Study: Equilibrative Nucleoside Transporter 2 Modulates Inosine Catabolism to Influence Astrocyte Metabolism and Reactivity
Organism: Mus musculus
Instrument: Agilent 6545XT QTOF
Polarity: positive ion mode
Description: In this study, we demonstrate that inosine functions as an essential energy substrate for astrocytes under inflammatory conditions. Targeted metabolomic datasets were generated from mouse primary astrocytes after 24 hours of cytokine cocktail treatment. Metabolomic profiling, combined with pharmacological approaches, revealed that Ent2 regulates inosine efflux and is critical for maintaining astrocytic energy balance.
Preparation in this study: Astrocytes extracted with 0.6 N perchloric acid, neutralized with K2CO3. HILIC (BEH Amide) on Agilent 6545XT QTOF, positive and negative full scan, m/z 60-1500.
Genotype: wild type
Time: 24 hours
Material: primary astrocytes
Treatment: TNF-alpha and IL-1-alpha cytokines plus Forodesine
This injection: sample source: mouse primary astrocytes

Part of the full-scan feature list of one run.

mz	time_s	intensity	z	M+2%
115.076	548	3.5e2	-	-
195.138	548	3.2e2	-	-
153.138	548	2.4e2	-	-
108.044	549	2.8e2	-	-
223.045	550	3.9e2	-	-
195.122	550	3.1e2	-	-
551.326	550	5.3e2	-	-
156.961	551	5.2e2	-	-
137.097	551	3.3e2	-	-
183.101	552	3.1e2	-	-
55.054	552	4.1e2	-	-
119.087	553	3.1e2	-	-
152.070	553	4.3e2	-	-
165.054	553	3.0e2	-	-
330.232	554	1.2e3	-	-
251.982	554	3.0e2	-	-
114.091	555	2.2e2	-	-
107.086	555	4.1e2	-	-
121.065	555	2.8e2	-	-
544.879	556	8.2e2	-	-
112.076	556	4.1e2	-	-
195.138	556	3.9e2	-	-
544.677	557	7.2e2	-	-
98.975	557	3.7e2	-	-
195.122	557	3.0e2	-	-
545.078	558	9.3e2	-	-
680.844	558	3.6e2	-	-
680.594	558	3.2e2	-	-
251.981	558	2.8e2	-	-
337.141	560	3.2e2	-	-
129.102	561	3.5e2	-	-
112.076	561	3.5e2	-	-
320.873	562	3.1e2	-	-
119.088	563	2.6e2	-	-
195.138	564	2.7e2	-	-
152.070	565	3.8e2	-	-
258.110	565	2.8e2	-	-
138.951	565	4.4e2	-	-
124.076	566	4.8e2	-	-
447.344	566	2.8e2	-	-
425.362	567	3.2e2	-	-
136.062	567	3.2e2	-	-
170.118	568	3.5e2	-	-
137.097	568	4.4e2	-	-
125.071	568	2.6e2	-	-
375.098	569	2.9e2	-	-
195.122	570	3.3e2	-	-
111.080	571	5.6e2	-	-
447.343	571	2.3e2	-	-
93.070	572	7.1e2	-	-
109.064	572	3.9e2	-	-
70.065	572	3.9e2	-	-
223.044	573	3.8e2	-	-
98.975	574	3.1e2	-	-
430.160	574	2.5e2	-	-
165.054	575	3.9e2	-	-
121.040	575	2.9e2	-	-
413.265	576	4.0e2	-	-
111.081	576	5.5e2	-	-
129.102	577	3.4e2	-	-
320.873	577	3.4e2	-	-
123.117	577	3.1e2	-	-
391.284	579	3.0e2	-	-
182.081	580	4.1e2	-	-
176.092	581	2.9e2	-	-
205.035	583	6.4e2	-	-
98.975	583	3.3e2	-	-
183.102	583	3.1e2	-	-
125.096	583	3.0e2	-	-
108.044	583	3.8e2	-	-
111.044	583	3.0e2	-	-
115.076	584	4.5e2	-	-
100.076	584	5.2e2	-	-
121.040	584	3.2e2	-	-
202.105	584	3.1e2	-	-
430.160	585	2.8e2	-	-
195.138	586	3.6e2	-	-
153.138	586	3.0e2	-	-
101.060	586	3.6e2	-	-
251.982	588	2.8e2	-	-
81.913	588	6.2e2	-	-
195.122	588	2.8e2	-	-
112.076	589	3.9e2	-	-
337.141	589	3.3e2	-	-
138.951	590	3.8e2	-	-
121.040	590	3.7e2	-	-
391.284	590	3.3e2	-	-
108.044	590	3.1e2	-	-
125.071	590	3.0e2	-	-
413.265	590	3.6e2	-	-
203.222	590	2.8e2	-	-
109.064	591	5.0e2	-	-
123.117	591	3.2e2	-	-
136.062	591	3.2e2	-	-
125.095	595	3.9e2	-	-
119.087	595	3.8e2	-	-
166.086	595	3.3e2	-	-
195.138	595	3.3e2	-	-
101.060	596	3.9e2	-	-
137.097	596	3.8e2	-	-
